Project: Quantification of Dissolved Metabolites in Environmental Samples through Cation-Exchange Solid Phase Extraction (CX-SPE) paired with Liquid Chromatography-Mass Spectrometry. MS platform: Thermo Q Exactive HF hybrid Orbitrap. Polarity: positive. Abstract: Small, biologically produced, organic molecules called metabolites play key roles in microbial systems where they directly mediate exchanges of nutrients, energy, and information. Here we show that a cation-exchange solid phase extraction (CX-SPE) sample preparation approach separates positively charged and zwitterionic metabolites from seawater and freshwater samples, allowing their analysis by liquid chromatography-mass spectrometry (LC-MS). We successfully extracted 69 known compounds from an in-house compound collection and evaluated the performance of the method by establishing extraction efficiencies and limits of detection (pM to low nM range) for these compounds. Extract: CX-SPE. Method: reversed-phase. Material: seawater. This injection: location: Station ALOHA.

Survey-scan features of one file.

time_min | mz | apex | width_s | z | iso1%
1.08 | 155.560 | 9.0e4 | 2 | - | -
1.08 | 153.057 | 8.0e4 | 1 | - | -
1.08 | 267.048 | 7.2e4 | 2 | - | -
1.08 | 223.054 | 7.2e4 | 2 | - | -
1.08 | 179.064 | 7.0e4 | 3 | - | -
1.08 | 237.060 | 7.0e4 | 1 | - | -
1.09 | 170.562 | 3.8e5 | 2 | - | -
1.09 | 231.084 | 3.5e5 | 2 | - | -
1.09 | 215.028 | 3.4e5 | 3 | - | -
1.09 | 209.102 | 2.7e5 | 3 | - | -
1.09 | 219.054 | 2.7e5 | 3 | - | -
1.09 | 168.066 | 2.5e5 | 2 | - | -
1.09 | 254.139 | 2.0e5 | 5 | - | -
1.09 | 221.075 | 1.4e5 | 3 | - | -
1.09 | 155.068 | 1.3e5 | 3 | - | -
1.09 | 168.059 | 1.3e5 | 2 | - | -
1.09 | 308.016 | 1.2e5 | 2 | - | -
1.09 | 251.075 | 1.0e5 | 2 | - | -
1.09 | 226.129 | 8.8e4 | 3 | - | -
1.09 | 287.052 | 8.7e4 | 2 | - | -
1.09 | 182.104 | 8.1e4 | 2 | - | -
1.09 | 246.026 | 7.8e4 | 2 | - | -
1.09 | 245.121 | 7.6e4 | 2 | - | -
1.09 | 123.055 | 7.5e4 | 2 | - | -
1.09 | 132.544 | 7.2e4 | 2 | - | -
1.09 | 254.160 | 3.0e5 | 3 | - | -
1.09 | 212.114 | 1.6e5 | 2 | - | -
1.09 | 272.170 | 8.6e4 | 3 | - | -
1.09 | 257.186 | 7.9e4 | 2 | - | -
1.10 | 191.139 | 3.9e5 | 2 | - | -
1.10 | 156.102 | 3.5e5 | 6 | - | -
1.10 | 168.063 | 3.4e5 | 2 | - | -
1.10 | 180.159 | 1.8e5 | 4 | - | -
1.10 | 300.202 | 1.2e5 | 3 | - | -
1.10 | 208.118 | 8.8e4 | 2 | - | -
1.10 | 177.552 | 8.1e4 | 4 | - | -
1.10 | 213.277 | 8.0e4 | 20 | - | -
1.10 | 213.925 | 7.4e4 | 5 | - | -
1.10 | 214.906 | 7.0e4 | 20 | - | -
1.10 | 101.079 | 6.9e4 | 4 | - | -
1.10 | 125.036 | 3.5e5 | 3 | - | -
1.10 | 113.060 | 2.6e5 | 8 | - | -
1.10 | 210.149 | 2.2e5 | 5 | - | -
1.10 | 110.522 | 1.4e5 | 4 | - | -
1.10 | 222.149 | 1.2e5 | 7 | - | -
1.10 | 363.043 | 8.3e4 | 3 | - | -
1.10 | 140.034 | 8.2e4 | 6 | - | -
1.10 | 99.014 | 8.1e4 | 4 | - | -
1.10 | 227.048 | 7.7e4 | 2 | - | -
1.11 | 322.017 | 1.9e5 | 2 | - | -
1.11 | 189.123 | 1.7e5 | 5 | - | -
1.11 | 303.126 | 9.5e4 | 4 | - | -
1.12 | 109.092 | 1.0e5 | 3 | - | -
1.12 | 195.113 | 8.7e4 | 4 | - | -
1.12 | 256.100 | 7.6e4 | 1 | - | -
1.12 | 338.012 | 7.4e4 | 2 | - | -
1.12 | 218.012 | 1.6e5 | 3 | - | -
1.13 | 241.017 | 1.1e5 | 3 | - | -
1.13 | 252.144 | 7.1e4 | 3 | - | -
1.13 | 186.113 | 4.6e5 | 3 | - | -
1.13 | 112.040 | 3.0e5 | 3 | - | -
1.13 | 159.030 | 2.5e5 | 157 | - | -
1.13 | 103.055 | 2.3e5 | 3 | - | -
1.13 | 114.055 | 1.4e5 | 4 | - | -
1.13 | 110.522 | 1.1e5 | 7 | - | -
1.13 | 127.075 | 8.5e4 | 2 | - | -
1.13 | 280.154 | 7.7e4 | 5 | - | -
1.14 | 348.033 | 4.3e5 | 3 | 1 | 17
1.14 | 325.017 | 3.0e5 | 3 | - | -
1.14 | 322.979 | 2.2e5 | 3 | - | -
1.14 | 283.990 | 1.3e5 | 4 | - | -
1.14 | 204.123 | 1.0e5 | 4 | - | -
1.14 | 353.012 | 8.6e4 | 3 | - | -
1.14 | 297.996 | 7.4e4 | 3 | - | -
1.14 | 318.983 | 9.2e4 | 3 | - | -
1.14 | 226.053 | 8.6e4 | 205 | - | -
1.14 | 149.060 | 8.2e4 | 16 | - | -
1.15 | 302.001 | 1.1e5 | 4 | - | -
1.15 | 145.097 | 7.5e4 | 4 | - | -
1.15 | 222.076 | 1.4e5 | 3 | - | -
1.16 | 127.075 | 1.1e5 | 1 | - | -
1.16 | 202.144 | 7.3e4 | 9 | - | -
1.16 | 208.133 | 1.0e5 | 8 | - | -
1.16 | 139.087 | 7.7e4 | 4 | - | -
1.16 | 201.124 | 7.6e4 | 5 | - | -
1.17 | 146.118 | 8.2e4 | 3 | - | -
1.17 | 236.985 | 7.1e4 | 15 | - | -
1.18 | 136.076 | 2.9e5 | 3 | - | -
1.18 | 122.097 | 1.4e5 | 7 | - | -
1.18 | 159.113 | 7.7e4 | 5 | - | -
1.19 | 177.950 | 1.2e5 | 3 | - | -
1.19 | 179.948 | 1.0e5 | 2 | - | -
1.19 | 99.014 | 8.6e4 | 3 | - | -
1.19 | 151.953 | 2.6e5 | 3 | - | -
1.19 | 141.037 | 8.0e4 | 7 | - | -
1.20 | 149.955 | 2.4e5 | 3 | - | -
1.20 | 180.066 | 1.6e5 | 7 | - | -
1.20 | 213.925 | 8.2e4 | 7 | - | -
1.21 | 165.112 | 3.2e5 | 3 | - | -
1.21 | 210.170 | 1.6e5 | 3 | - | -
1.21 | 182.139 | 1.1e5 | 2 | - | -
1.21 | 187.094 | 1.5e5 | 2 | - | -
1.21 | 188.071 | 7.9e4 | 2 | - | -
1.21 | 201.073 | 7.7e4 | 3 | - | -
1.21 | 232.928 | 7.6e4 | 15 | - | -
1.21 | 237.075 | 6.9e4 | 15 | - | -
1.22 | 243.170 | 9.2e4 | 6 | - | -
1.22 | 128.055 | 1.9e5 | 3 | - | -
1.22 | 149.940 | 1.4e5 | 19 | - | -
1.23 | 116.547 | 2.8e5 | 3 | - | -
1.23 | 219.054 | 2.8e5 | 3 | - | -
1.23 | 105.039 | 9.6e4 | 2 | - | -
1.23 | 224.167 | 7.9e4 | 3 | - | -
1.23 | 141.047 | 8.2e4 | 18 | - | -
1.24 | 161.038 | 9.7e4 | 3 | - | -
1.24 | 183.989 | 6.9e4 | 3 | - | -
1.25 | 210.149 | 1.3e5 | 4 | - | -
1.25 | 239.952 | 1.0e5 | 3 | - | -
1.25 | 131.930 | 8.8e4 | 20 | - | -
1.25 | 203.023 | 8.7e4 | 3 | - | -
1.25 | 350.048 | 8.4e4 | 3 | - | -
1.25 | 188.023 | 7.0e4 | 2 | - | -
1.25 | 101.060 | 2.9e5 | 4 | - | -
1.25 | 230.048 | 2.8e5 | 3 | - | -
1.25 | 183.113 | 2.0e5 | 3 | - | -
1.25 | 165.066 | 7.8e4 | 3 | - | -
1.26 | 166.050 | 1.7e5 | 4 | - | -
1.27 | 148.039 | 1.3e5 | 4 | - | -
1.27 | 236.128 | 1.3e5 | 6 | - | -
1.27 | 139.087 | 8.9e4 | 4 | - | -
1.27 | 179.128 | 1.4e5 | 3 | - | -
1.27 | 201.043 | 8.7e4 | 2 | - | -
1.28 | 124.076 | 3.1e5 | 5 | - | -
1.28 | 99.081 | 2.1e5 | 3 | - | -
1.28 | 201.110 | 1.8e5 | 3 | - | -
1.28 | 127.076 | 1.3e5 | 7 | - | -
1.28 | 107.542 | 1.1e5 | 2 | - | -
1.28 | 151.112 | 8.3e4 | 4 | - | -
1.28 | 119.049 | 1.9e5 | 3 | - | -
1.28 | 130.557 | 8.6e4 | 3 | - | -
1.28 | 296.048 | 6.9e4 | 2 | - | -
1.29 | 221.070 | 2.9e5 | 3 | - | -
1.29 | 129.062 | 2.5e5 | 3 | - | -
1.29 | 321.159 | 9.6e4 | 2 | - | -
1.29 | 261.144 | 9.0e4 | 7 | - | -
1.29 | 183.988 | 7.5e4 | 3 | - | -
1.29 | 155.107 | 2.7e5 | 9 | 1 | 12
1.29 | 139.050 | 2.4e5 | 3 | - | -
1.29 | 140.570 | 1.3e5 | 2 | - | -
1.29 | 120.057 | 1.3e5 | 3 | - | -
1.29 | 206.085 | 1.2e5 | 3 | - | -
1.29 | 169.122 | 7.9e4 | 8 | - | -
1.30 | 239.049 | 2.1e5 | 3 | - | -
1.30 | 219.032 | 1.9e5 | 3 | - | -
1.30 | 140.034 | 1.8e5 | 3 | - | -
1.30 | 206.175 | 1.4e5 | 3 | - | -
1.30 | 110.522 | 1.1e5 | 2 | - | -
1.30 | 111.081 | 3.1e5 | 4 | - | -
1.30 | 107.086 | 2.4e5 | 4 | - | -
1.30 | 304.006 | 1.5e5 | 3 | - | -
1.30 | 345.033 | 1.2e5 | 3 | - | -
1.30 | 163.075 | 9.3e4 | 6 | - | -
1.30 | 245.070 | 8.5e4 | 3 | - | -
1.30 | 129.554 | 7.8e4 | 3 | - | -
1.31 | 134.060 | 4.0e5 | 3 | - | -
1.31 | 106.066 | 2.3e5 | 3 | - | -
1.31 | 135.044 | 1.6e5 | 10 | - | -
1.31 | 250.144 | 1.3e5 | 4 | - | -
1.31 | 141.062 | 7.8e4 | 3 | - | -
1.31 | 322.017 | 7.6e4 | 3 | - | -
1.32 | 264.160 | 1.5e5 | 5 | - | -
1.32 | 156.040 | 9.6e4 | 3 | - | -
1.32 | 277.105 | 1.7e5 | 3 | - | -
1.32 | 139.052 | 1.6e5 | 2 | - | -
1.32 | 282.134 | 1.3e5 | 5 | - | -
1.32 | 133.086 | 9.8e4 | 3 | - | -
1.33 | 99.014 | 9.7e4 | 7 | - | -
1.33 | 323.101 | 9.2e4 | 2 | - | -
1.33 | 177.112 | 7.6e4 | 3 | - | -
1.33 | 155.993 | 7.4e4 | 7 | - | -
1.33 | 159.102 | 7.2e4 | 8 | - | -
1.33 | 222.170 | 6.8e4 | 3 | - | -
1.33 | 208.028 | 1.5e5 | 3 | - | -
1.33 | 223.108 | 8.1e4 | 6 | - | -
1.34 | 127.075 | 1.9e5 | 1 | - | -
1.34 | 173.117 | 1.3e5 | 3 | - | -
1.34 | 217.039 | 9.4e4 | 3 | - | -
1.34 | 258.065 | 7.5e4 | 3 | - | -
1.34 | 212.059 | 7.3e4 | 4 | - | -
1.35 | 270.155 | 2.4e5 | 3 | - | -
1.35 | 115.039 | 1.9e5 | 3 | - | -
1.35 | 275.110 | 1.7e5 | 3 | - | -
1.35 | 170.081 | 1.1e5 | 5 | - | -
1.35 | 209.139 | 1.0e5 | 3 | - | -
1.35 | 134.036 | 8.6e4 | 3 | - | -
1.35 | 231.120 | 6.8e4 | 3 | - | -
1.35 | 298.186 | 3.8e5 | 3 | 1 | 15
1.35 | 316.197 | 3.6e5 | 4 | 1 | 17
1.35 | 253.128 | 3.1e5 | 3 | - | -
1.35 | 303.142 | 1.6e5 | 5 | - | -
